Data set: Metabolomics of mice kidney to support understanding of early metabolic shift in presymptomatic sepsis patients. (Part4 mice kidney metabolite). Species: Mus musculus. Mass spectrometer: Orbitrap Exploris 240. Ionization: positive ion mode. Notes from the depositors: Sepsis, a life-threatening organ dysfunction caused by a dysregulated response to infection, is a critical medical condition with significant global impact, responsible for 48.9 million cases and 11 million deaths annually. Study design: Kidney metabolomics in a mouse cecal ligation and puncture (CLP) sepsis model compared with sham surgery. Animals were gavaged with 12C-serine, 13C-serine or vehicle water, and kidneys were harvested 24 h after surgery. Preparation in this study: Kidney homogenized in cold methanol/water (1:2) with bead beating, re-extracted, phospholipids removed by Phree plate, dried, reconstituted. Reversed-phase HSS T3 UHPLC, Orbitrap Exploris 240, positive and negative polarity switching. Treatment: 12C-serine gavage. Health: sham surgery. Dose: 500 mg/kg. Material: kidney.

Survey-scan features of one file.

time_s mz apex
177 239.103 1.9e5
181 117.959 1.5e6
182 166.086 1.7e5
184 247.129 1.1e6
186 189.123 1.7e6
186 72.081 3.0e5
188 204.087 3.1e5
191 212.113 5.3e5
191 163.060 3.6e5
191 217.068 3.1e5
194 117.959 1.4e6
196 117.959 1.4e6
197 306.159 3.8e5
199 191.103 2.4e5
202 278.117 2.7e5
202 112.050 3.0e5
202 244.093 1.6e5
203 117.959 1.6e6
203 251.106 3.4e5
203 247.129 2.8e5
205 160.133 2.0e5
205 286.122 1.7e5
207 89.964 8.3e5
207 264.873 2.8e5
207 263.889 2.4e5
207 176.972 2.2e5
208 275.160 2.5e5
211 246.145 4.3e5
214 175.108 3.4e5
215 107.070 2.1e5
215 259.165 3.7e5
217 135.969 4.2e5
218 221.113 1.6e5
222 80.049 4.6e5
222 317.193 1.8e5
228 86.096 9.2e5
228 246.145 8.0e5
228 87.044 1.7e5
230 351.159 1.7e5
231 116.107 7.4e5
231 69.070 2.5e5
231 232.027 3.5e5
233 247.140 4.3e5
237 117.959 1.5e6
238 96.159 2.3e5
238 232.129 1.6e5
239 117.959 1.5e6
242 189.123 6.6e5
242 242.089 6.0e5
242 477.391 1.8e5
243 95.153 1.2e6
244 303.119 2.7e5
244 191.103 2.1e5
245 140.152 2.9e5
245 150.055 1.5e6
245 361.172 1.6e5
246 118.086 1.1e6
246 260.172 8.4e5
248 168.065 1.7e6
248 69.045 5.2e5
249 117.959 1.4e6
250 162.956 2.0e5
251 384.188 1.7e5
252 232.027 1.1e6
252 87.100 1.0e6
252 447.203 5.9e5
252 448.210 5.2e5
252 317.116 5.0e5
252 345.225 3.6e5
252 578.297 3.5e5
252 763.312 3.1e5
252 73.969 3.0e5
252 363.121 2.9e5
252 502.130 2.5e5
252 154.084 1.9e5
252 362.113 1.6e5
253 117.959 1.3e6
253 317.182 1.7e5
253 221.095 4.3e5
253 260.161 2.7e5
254 87.100 8.9e5
254 237.090 1.7e5
255 367.144 1.2e6
255 89.964 4.6e5
255 246.079 1.7e5
255 143.081 1.7e5
256 219.134 1.3e6
256 268.140 7.8e5
257 104.107 3.0e5
257 355.173 1.9e5
257 138.043 1.3e6
257 175.002 8.5e5
257 236.971 6.1e5
257 208.640 5.1e5
257 90.055 4.3e5
257 373.009 3.3e5
257 132.065 2.2e5
257 463.042 2.1e5
258 74.096 3.5e5
259 232.129 7.3e5
259 119.959 1.6e5
260 335.006 5.8e5
260 298.176 1.6e5
261 181.026 2.4e5
262 354.115 1.9e5
263 152.107 5.0e5
263 146.118 4.0e5
263 273.108 1.7e5
264 262.129 1.8e6
264 226.082 1.6e6
264 167.091 5.1e5
264 112.050 4.9e5
264 206.048 3.3e5
264 200.128 2.1e5
264 403.230 1.2e6
264 246.145 8.0e5
264 264.101 7.8e5
264 189.073 7.5e5
264 231.134 2.7e5
264 229.118 2.4e5
264 228.134 2.4e5
265 318.120 1.0e6
265 123.044 9.4e5
265 147.044 6.9e5
265 282.006 4.7e5
265 119.049 4.0e5
265 252.151 3.9e5
265 319.161 3.3e5
265 204.063 3.2e5
265 217.118 2.8e5
265 404.250 2.8e5
265 269.113 2.7e5
265 227.103 1.7e5
266 205.118 3.9e5
266 387.217 2.8e5
266 289.151 2.4e5
266 372.213 2.1e5
267 187.108 2.5e5
267 340.223 2.0e5
267 279.677 2.0e5
267 207.080 4.0e5
267 233.113 3.8e5
267 230.125 2.5e5
267 239.248 2.4e5
267 258.181 2.4e5
268 221.095 1.3e6
268 202.119 5.4e5
268 104.053 3.1e5
269 269.161 1.6e6
269 310.176 9.7e5
269 508.796 8.1e5
269 258.108 7.8e5
269 260.149 2.6e5
269 318.177 1.9e5
269 148.977 1.7e5
269 388.256 1.9e5
269 204.087 1.9e5
269 264.873 1.7e5
270 89.964 3.8e5
270 301.151 3.4e5
270 74.060 2.5e5
270 336.711 1.9e5
270 260.197 1.8e5
270 339.155 1.6e5
271 117.959 1.2e6
271 420.198 3.3e5
271 279.101 2.3e5
271 295.129 1.9e5
272 306.155 1.5e6
272 73.969 2.7e5
272 102.091 1.6e5
272 261.144 1.4e6
272 326.182 5.7e5
272 425.033 1.9e5
273 276.101 7.5e5
273 431.261 6.6e5
273 204.134 3.2e5
273 381.159 1.9e5
273 389.240 1.8e5
274 247.129 1.3e6
274 213.123 1.3e6
274 187.108 9.1e5
274 384.551 7.5e5
274 175.023 6.2e5
274 252.966 3.0e5
274 340.198 1.8e5
274 245.150 1.8e5
274 262.140 3.1e5
274 154.025 2.6e5
275 345.177 3.1e5
276 383.229 1.6e6
276 104.071 1.0e6
276 229.118 6.0e5
276 381.230 3.9e5
276 310.140 3.4e5
276 437.741 2.4e5
276 197.090 2.3e5
276 254.489 2.0e5
276 344.147 1.1e6
276 283.129 3.6e5
